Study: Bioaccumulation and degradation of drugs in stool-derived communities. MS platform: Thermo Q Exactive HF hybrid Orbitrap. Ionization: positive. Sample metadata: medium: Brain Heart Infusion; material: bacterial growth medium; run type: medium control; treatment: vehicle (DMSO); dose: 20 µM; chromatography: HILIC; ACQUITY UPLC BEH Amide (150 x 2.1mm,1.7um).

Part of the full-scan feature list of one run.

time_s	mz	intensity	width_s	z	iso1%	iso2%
102	182.104	1.4e6	3	-	-	-
102	161.107	6.4e5	2	-	-	-
102	297.146	5.6e5	2	-	-	-
102	195.099	5.5e5	2	-	-	-
102	133.061	4.1e5	3	-	-	-
102	152.071	3.8e5	4	-	-	-
102	260.186	3.6e5	4	-	-	-
102	95.050	3.5e5	5	-	-	-
102	192.102	3.5e5	8	-	-	-
102	233.092	3.3e5	1	-	-	-
102	110.035	3.2e5	3	-	-	-
102	146.071	3.3e6	4	1	8	-
102	144.081	1.9e6	3	-	-	-
102	254.123	1.8e6	4	-	-	-
102	100.076	1.7e6	38	-	-	-
102	211.144	1.0e6	12	-	-	-
102	302.114	8.5e5	4	-	-	-
102	225.160	8.1e5	6	-	-	-
102	282.155	6.2e5	3	-	-	-
102	237.097	5.6e5	4	-	-	-
102	566.093	5.1e5	2	-	-	-
102	185.128	5.0e5	5	-	-	-
102	165.079	4.7e5	2	-	-	-
102	210.135	4.5e5	2	-	-	-
102	163.060	4.4e5	2	-	-	-
102	70.066	4.3e5	20	-	-	-
102	346.187	4.2e5	6	-	-	-
102	113.071	3.5e5	6	-	-	-
102	168.066	3.2e5	6	-	-	-
103	67.026	3.7e6	4	-	-	-
103	363.050	2.4e6	6	-	-	-
103	284.139	1.8e6	6	-	-	-
103	229.097	1.2e6	6	-	-	-
103	458.062	1.0e6	2	-	-	-
103	60.081	9.7e5	2	-	-	-
103	67.276	5.7e5	5	-	-	-
103	274.274	5.6e5	10	-	-	-
103	156.138	5.4e5	9	-	-	-
103	87.092	4.4e5	4	-	-	-
103	134.071	4.3e5	4	-	-	-
103	314.223	3.2e5	2	-	-	-
103	82.066	3.2e5	4	-	-	-
103	101.034	3.1e5	2	-	-	-
103	128.107	3.1e6	4	1	9	-
103	350.156	9.0e5	4	-	-	-
103	213.135	6.9e5	2	-	-	-
103	163.087	6.1e5	5	-	-	-
103	266.878	5.6e5	5	-	-	-
103	222.085	5.3e5	4	-	-	-
103	145.061	4.1e5	2	-	-	-
103	178.086	3.1e5	3	-	-	-
104	83.061	4.3e6	5	-	-	-
104	160.108	2.1e6	3	-	-	-
104	313.162	1.2e6	3	-	-	-
104	136.076	1.1e6	4	-	-	-
104	113.724	7.2e5	4	-	-	-
104	144.113	5.7e5	4	-	-	-
104	195.123	5.7e5	8	-	-	-
104	178.073	3.6e5	4	-	-	-
104	368.029	2.5e6	6	1	24	-
104	124.076	7.5e5	4	-	-	-
104	184.080	5.9e5	3	-	-	-
104	251.176	5.3e5	3	-	-	-
104	322.024	5.3e5	3	-	-	-
104	223.144	4.5e6	4	1	14	-
104	522.103	2.2e6	3	-	-	-
104	113.726	1.8e6	4	-	-	-
104	589.120	1.4e6	4	-	-	-
104	201.087	1.2e6	3	-	-	-
104	467.200	1.1e6	4	-	-	-
104	269.338	7.1e5	5	-	-	-
104	111.020	5.3e5	3	-	-	-
104	67.277	4.9e5	4	-	-	-
105	186.124	1.1e6	4	-	-	-
105	195.161	7.1e5	4	-	-	-
105	213.991	6.9e5	4	-	-	-
105	245.128	6.0e5	5	-	-	-
105	125.107	4.8e5	6	-	-	-
105	364.053	4.3e5	3	-	-	-
105	98.512	2.4e6	14	-	-	-
105	435.082	1.6e6	3	-	-	-
105	213.087	8.5e5	4	-	-	-
105	110.522	4.6e5	4	-	-	-
105	193.064	4.5e5	4	-	-	-
105	230.144	4.0e6	3	-	-	-
105	100.112	2.2e6	6	-	-	-
105	327.050	1.1e6	3	-	-	-
105	440.108	9.8e5	2	-	-	-
105	269.186	7.7e5	5	-	-	-
106	110.020	3.4e6	18	-	-	-
106	255.017	1.1e6	3	-	-	-
106	100.087	6.6e5	3	-	-	-
106	89.060	6.2e5	86	-	-	-
106	116.144	2.7e6	17	-	-	-
106	104.087	2.0e6	3	-	-	-
106	136.048	1.2e6	4	-	-	-
106	296.033	9.1e5	6	-	-	-
106	197.140	8.5e5	2	-	-	-
106	111.092	8.5e5	19	-	-	-
106	120.066	5.9e5	7	-	-	-
107	102.092	3.2e6	4	-	-	-
107	103.809	1.4e6	5	-	-	-
107	158.027	1.3e6	42	-	-	-
107	141.001	1.1e6	40	-	-	-
107	292.129	9.3e5	3	-	-	-
107	104.115	4.4e6	4	-	-	-
107	118.065	2.7e6	30	-	-	-
107	261.145	1.0e6	5	-	-	-
107	179.118	8.8e5	5	-	-	-
107	127.087	8.3e5	3	-	-	-
107	89.042	3.6e6	4	-	-	-
107	106.069	3.2e6	3	-	-	-
108	81.034	2.4e6	2	-	-	-
108	164.057	6.4e5	2	-	-	-
108	85.085	6.2e5	8	-	-	-
108	312.192	2.5e6	3	-	-	-
108	216.086	1.9e6	44	-	-	-
108	246.170	5.7e5	4	-	-	-
108	200.996	4.8e5	8	-	-	-
109	247.119	1.0e6	4	-	-	-
109	181.988	7.0e5	10	-	-	-
109	97.076	5.0e5	5	-	-	-
109	188.128	4.2e6	6	1	11	-
109	207.207	3.5e6	2	-	-	-
109	81.034	2.6e6	2	-	-	-
109	60.081	1.7e6	4	-	-	-
109	104.408	9.1e5	4	-	-	-
109	112.087	1.1e6	3	-	-	-
109	287.889	4.8e5	4	-	-	-
110	104.405	2.7e6	3	-	-	-
110	103.810	2.5e6	4	3	27	-
110	142.123	9.9e5	14	-	-	-
110	289.012	5.7e5	3	-	-	-
110	330.038	4.9e5	2	-	-	-
110	273.145	4.9e5	5	-	-	-
110	251.176	1.9e6	3	-	-	-
110	89.507	7.2e5	8	-	-	-
110	92.037	3.6e5	16	-	-	-
111	72.081	4.1e6	4	-	-	-
111	156.102	1.1e6	2	-	-	-
111	187.087	6.2e5	2	-	-	-
111	85.076	4.2e6	3	-	-	-
111	186.076	2.6e6	3	-	-	-
111	747.372	2.4e6	4	1	46	14
111	285.160	1.3e6	3	-	-	-
111	208.181	1.3e6	2	-	-	-
111	130.086	5.8e5	13	-	-	-
111	95.061	5.3e5	2	-	-	-
111	212.103	5.0e5	7	-	-	-
111	239.139	4.3e5	3	-	-	-
111	449.237	3.6e5	1	-	-	-
111	427.255	3.3e5	2	-	-	-
111	156.077	4.1e6	3	1	8	-
111	214.119	2.5e6	3	-	-	-
111	180.102	2.1e6	2	-	-	-
111	328.916	7.9e5	7	-	-	-
111	390.176	7.7e5	3	-	-	-
111	147.113	6.7e5	10	-	-	-
111	469.266	6.4e5	3	1	38	-
111	311.106	5.8e5	2	-	-	-
111	170.092	5.3e5	2	-	-	-
111	485.309	5.3e5	3	-	-	-
111	213.160	4.0e5	2	-	-	-
111	331.150	4.0e5	2	-	-	-
111	128.082	4.0e5	2	-	-	-
111	123.092	4.0e5	7	-	-	-
111	254.186	3.5e5	3	-	-	-
111	317.186	3.4e5	2	-	-	-
111	306.166	3.3e5	2	-	-	-
111	609.361	3.3e5	2	-	-	-
111	208.145	3.1e5	2	-	-	-
112	230.102	3.7e6	5	1	13	-
112	158.093	1.7e6	2	-	-	-
112	313.212	5.4e5	3	-	-	-
112	272.161	4.6e5	4	-	-	-
112	270.095	4.3e5	3	-	-	-
112	243.145	4.1e5	5	-	-	-
112	212.092	4.1e5	3	-	-	-
112	267.171	4.1e5	2	-	-	-
112	217.064	4.0e5	2	-	-	-
112	329.183	3.7e5	2	-	-	-
112	510.293	3.7e5	4	-	-	-
112	769.353	3.5e5	4	-	-	-
112	197.129	3.3e6	3	1	12	-
112	126.055	6.8e5	25	-	-	-
112	272.128	6.5e5	2	-	-	-
113	151.075	2.4e6	3	1	11	-
113	168.102	1.4e6	3	-	-	-
113	487.277	6.3e5	4	-	-	-
113	198.113	4.6e5	3	-	-	-
113	146.980	4.5e5	6	-	-	-
113	100.112	4.4e5	10	-	-	-
113	249.160	4.2e5	3	-	-	-
113	413.240	4.0e5	5	-	-	-
113	307.144	3.7e5	3	-	-	-
113	181.097	3.3e5	4	-	-	-
113	90.055	3.8e6	8	1	4	-
113	182.081	9.2e5	5	-	-	-
113	220.108	5.4e5	2	-	-	-
113	219.113	5.0e5	7	-	-	-
